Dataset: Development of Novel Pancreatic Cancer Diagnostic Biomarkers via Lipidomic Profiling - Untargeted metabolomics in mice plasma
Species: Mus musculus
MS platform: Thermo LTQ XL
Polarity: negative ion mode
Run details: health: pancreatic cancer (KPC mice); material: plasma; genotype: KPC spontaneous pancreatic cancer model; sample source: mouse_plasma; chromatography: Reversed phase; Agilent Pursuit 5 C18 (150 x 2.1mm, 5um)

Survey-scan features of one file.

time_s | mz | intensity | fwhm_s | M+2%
33 | 238.9 | 3.0e4 | 14 | -
61 | 160.8 | 6.2e5 | 5 | -
61 | 154.9 | 1.2e5 | 6 | -
62 | 162.8 | 6.2e5 | 5 | -
62 | 164.8 | 2.2e5 | 5 | -
65 | 215.0 | 1.9e6 | 6 | -
65 | 217.0 | 6.3e5 | 6 | -
65 | 268.8 | 3.9e5 | 4 | -
65 | 124.0 | 3.2e5 | 12 | -
65 | 150.9 | 2.4e5 | 4 | -
65 | 152.9 | 2.4e5 | 4 | -
65 | 270.8 | 2.4e5 | 3 | -
65 | 266.8 | 2.2e5 | 3 | -
65 | 210.8 | 1.9e5 | 3 | -
66 | 278.8 | 2.4e5 | 6 | -
66 | 249.1 | 5.0e5 | 4 | -
66 | 92.9 | 2.5e5 | 7 | -
66 | 276.8 | 1.9e5 | 3 | -
66 | 218.9 | 1.7e5 | 4 | -
66 | 220.9 | 1.6e5 | 3 | -
67 | 286.9 | 2.3e5 | 5 | -
67 | 201.0 | 1.6e5 | 2 | -
67 | 288.9 | 2.2e5 | 5 | -
69 | 296.9 | 2.8e5 | 12 | -
71 | 113.0 | 2.5e5 | 9 | -
71 | 119.0 | 2.0e5 | 9 | -
73 | 179.1 | 7.4e5 | 12 | -
73 | 101.0 | 2.7e5 | 10 | -
73 | 89.0 | 2.7e5 | 11 | -
73 | 225.0 | 2.6e5 | 12 | -
73 | 161.0 | 2.5e5 | 7 | -
76 | 113.0 | 1.4e6 | 10 | -
76 | 103.0 | 8.0e5 | 15 | -
76 | 238.9 | 4.8e5 | 11 | -
76 | 306.9 | 3.5e5 | 10 | -
76 | 181.0 | 3.0e5 | 8 | -
76 | 105.0 | 2.9e5 | 13 | -
76 | 316.9 | 2.2e5 | 5 | -
76 | 170.9 | 2.0e5 | 11 | -
76 | 157.0 | 1.2e6 | 9 | -
76 | 201.0 | 4.0e5 | 8 | -
76 | 293.0 | 2.0e5 | 2 | -
76 | 283.0 | 1.6e5 | 2 | -
77 | 147.0 | 6.9e5 | 14 | -
77 | 277.1 | 5.0e5 | 4 | -
77 | 149.0 | 2.2e5 | 5 | -
78 | 228.9 | 2.8e5 | 14 | -
78 | 230.9 | 1.8e5 | 4 | -
79 | 286.9 | 2.1e5 | 5 | -
79 | 288.9 | 2.0e5 | 3 | -
79 | 420.2 | 2.4e5 | 3 | -
79 | 218.9 | 1.8e5 | 3 | -
79 | 220.9 | 1.6e5 | 2 | -
80 | 278.8 | 2.4e5 | 4 | -
80 | 187.0 | 1.9e6 | 2 | -
80 | 115.0 | 4.8e5 | 2 | -
80 | 92.9 | 2.6e5 | 13 | -
81 | 249.1 | 1.8e6 | 3 | -
81 | 114.1 | 1.5e6 | 3 | -
81 | 94.9 | 4.9e5 | 13 | -
81 | 208.8 | 1.7e5 | 5 | -
81 | 268.8 | 5.7e5 | 7 | -
81 | 266.8 | 3.5e5 | 7 | -
81 | 270.8 | 3.3e5 | 7 | -
81 | 152.9 | 2.9e5 | 13 | -
81 | 210.8 | 2.3e5 | 9 | -
83 | 189.1 | 2.2e5 | 3 | -
83 | 160.8 | 1.2e6 | 47 | -
83 | 162.8 | 1.2e6 | 47 | -
83 | 150.9 | 2.9e5 | 13 | -
83 | 267.0 | 2.4e5 | 5 | -
84 | 164.8 | 3.8e5 | 49 | -
84 | 132.0 | 2.9e5 | 6 | -
87 | 283.1 | 2.3e5 | 5 | -
87 | 148.0 | 1.3e5 | 2 | -
88 | 251.1 | 8.1e5 | 6 | -
88 | 217.1 | 6.0e5 | 6 | -
88 | 173.1 | 3.9e5 | 6 | -
88 | 116.1 | 3.3e5 | 7 | -
88 | 174.0 | 1.4e5 | 2 | -
89 | 338.1 | 2.4e5 | 6 | -
95 | 265.1 | 1.9e6 | 7 | -
95 | 231.1 | 9.9e5 | 8 | -
95 | 130.1 | 8.5e5 | 8 | -
95 | 187.1 | 6.0e5 | 8 | -
95 | 164.1 | 5.2e5 | 9 | -
95 | 188.0 | 2.5e5 | 8 | -
95 | 323.1 | 1.9e5 | 7 | -
96 | 117.0 | 1.5e5 | 13 | -
97 | 299.1 | 6.8e5 | 7 | -
97 | 221.1 | 2.4e5 | 8 | -
97 | 266.1 | 2.1e5 | 7 | -
104 | 410.2 | 1.6e6 | 10 | -
104 | 412.2 | 5.0e5 | 10 | -
105 | 92.9 | 1.1e5 | 37 | -
106 | 420.2 | 8.7e5 | 9 | -
106 | 413.2 | 1.0e5 | 6 | -
107 | 374.2 | 5.8e5 | 10 | -
107 | 154.9 | 1.7e5 | 40 | -
107 | 297.2 | 1.1e5 | 11 | -
107 | 156.9 | 1.1e5 | 36 | -
108 | 124.0 | 6.3e4 | 11 | -
116 | 158.9 | 8.5e4 | 43 | -
116 | 215.0 | 5.1e4 | 5 | -
116 | 173.0 | 4.5e4 | 4 | -
119 | 197.8 | 7.6e4 | 20 | -
124 | 293.2 | 7.2e5 | 9 | -
124 | 191.1 | 1.3e5 | 9 | -
124 | 236.1 | 1.3e5 | 8 | -
124 | 221.2 | 1.0e5 | 8 | -
131 | 390.2 | 3.5e5 | 9 | -
131 | 426.2 | 7.7e4 | 7 | -
135 | 233.9 | 1.7e5 | 32 | -
135 | 164.9 | 1.4e5 | 76 | -
135 | 235.2 | 1.2e5 | 9 | -
135 | 235.9 | 1.1e5 | 32 | -
139 | 173.0 | 3.3e4 | 7 | -
140 | 219.8 | 2.7e5 | 29 | -
140 | 221.8 | 1.7e5 | 30 | -
153 | 208.1 | 3.9e4 | 4 | -
155 | 265.1 | 1.6e5 | 21 | -
155 | 205.0 | 3.7e4 | 29 | -
155 | 189.0 | 3.5e4 | 13 | -
157 | 297.2 | 3.3e5 | 24 | -
157 | 103.0 | 1.3e5 | 60 | -
157 | 173.0 | 3.5e4 | 18 | -
157 | 147.0 | 2.6e4 | 7 | -
157 | 170.9 | 2.5e4 | 6 | -
159 | 105.0 | 4.4e4 | 43 | -
161 | 233.2 | 1.6e5 | 9 | -
165 | 242.9 | 3.1e4 | 10 | -
167 | 250.2 | 4.1e4 | 5 | -
170 | 239.2 | 2.1e5 | 7 | -
170 | 175.0 | 1.9e5 | 50 | -
170 | 379.2 | 9.3e4 | 15 | -
170 | 309.2 | 6.9e4 | 16 | -
170 | 369.1 | 6.9e4 | 14 | -
170 | 406.2 | 6.3e4 | 5 | -
174 | 311.2 | 1.3e6 | 18 | 4
174 | 353.2 | 4.6e4 | 7 | -
176 | 385.2 | 6.6e4 | 4 | -
177 | 181.0 | 4.1e4 | 24 | -
177 | 249.0 | 3.6e4 | 8 | -
177 | 242.9 | 3.4e4 | 5 | -
183 | 393.2 | 9.2e4 | 4 | -
183 | 377.2 | 2.2e5 | 6 | -
183 | 242.2 | 2.2e5 | 6 | -
184 | 198.1 | 1.6e5 | 6 | -
187 | 391.3 | 7.8e6 | 6 | 3
187 | 427.3 | 6.6e5 | 6 | 29
187 | 214.2 | 3.5e5 | 6 | -
187 | 240.2 | 3.1e5 | 6 | -
187 | 449.3 | 3.1e5 | 6 | -
187 | 459.3 | 3.1e5 | 7 | -
187 | 293.2 | 3.0e5 | 8 | -
189 | 325.2 | 2.1e6 | 13 | -
190 | 253.2 | 1.6e5 | 5 | -
191 | 103.0 | 9.8e4 | 29 | -
193 | 241.2 | 2.1e5 | 6 | -
193 | 164.9 | 5.4e4 | 7 | -
194 | 250.1 | 4.3e5 | 6 | -
197 | 337.2 | 9.8e4 | 6 | -
197 | 397.2 | 7.4e4 | 5 | -
197 | 181.0 | 4.7e4 | 7 | -
198 | 339.2 | 2.7e6 | 10 | -
198 | 407.2 | 2.0e5 | 9 | -
198 | 249.0 | 4.8e4 | 8 | -
200 | 340.2 | 5.5e5 | 10 | -
201 | 277.2 | 1.7e5 | 5 | -
201 | 303.2 | 1.0e5 | 7 | -
201 | 313.1 | 7.6e4 | 2 | -
202 | 391.2 | 1.7e5 | 5 | -
202 | 256.2 | 1.5e5 | 5 | -
202 | 169.0 | 1.3e5 | 111 | -
202 | 212.2 | 9.4e4 | 4 | -
202 | 388.2 | 8.3e4 | 4 | -
202 | 267.2 | 1.6e5 | 5 | -
202 | 297.2 | 9.2e4 | 9 | -
204 | 417.2 | 1.5e5 | 9 | -
204 | 433.2 | 1.0e5 | 4 | -
205 | 321.2 | 1.1e6 | 8 | -
205 | 659.3 | 1.4e5 | 9 | -
206 | 635.3 | 1.4e5 | 9 | -
207 | 611.3 | 1.3e5 | 8 | -
207 | 489.3 | 8.4e4 | 3 | -
208 | 113.0 | 2.7e5 | 69 | -
209 | 485.3 | 1.7e5 | 7 | -
209 | 249.0 | 5.9e4 | 13 | -
209 | 243.2 | 9.9e4 | 7 | -
211 | 181.0 | 5.7e4 | 11 | -
213 | 512.3 | 9.8e4 | 4 | -
213 | 473.3 | 4.6e5 | 5 | -
213 | 489.3 | 6.1e4 | 4 | -
215 | 588.5 | 2.1e5 | 3 | -
216 | 562.3 | 1.6e5 | 5 | -
216 | 587.3 | 1.5e5 | 5 | -
218 | 257.2 | 8.2e4 | 17 | -
218 | 405.2 | 7.4e4 | 2 | -
218 | 270.2 | 6.9e4 | 2 | -
220 | 538.3 | 3.8e5 | 6 | -
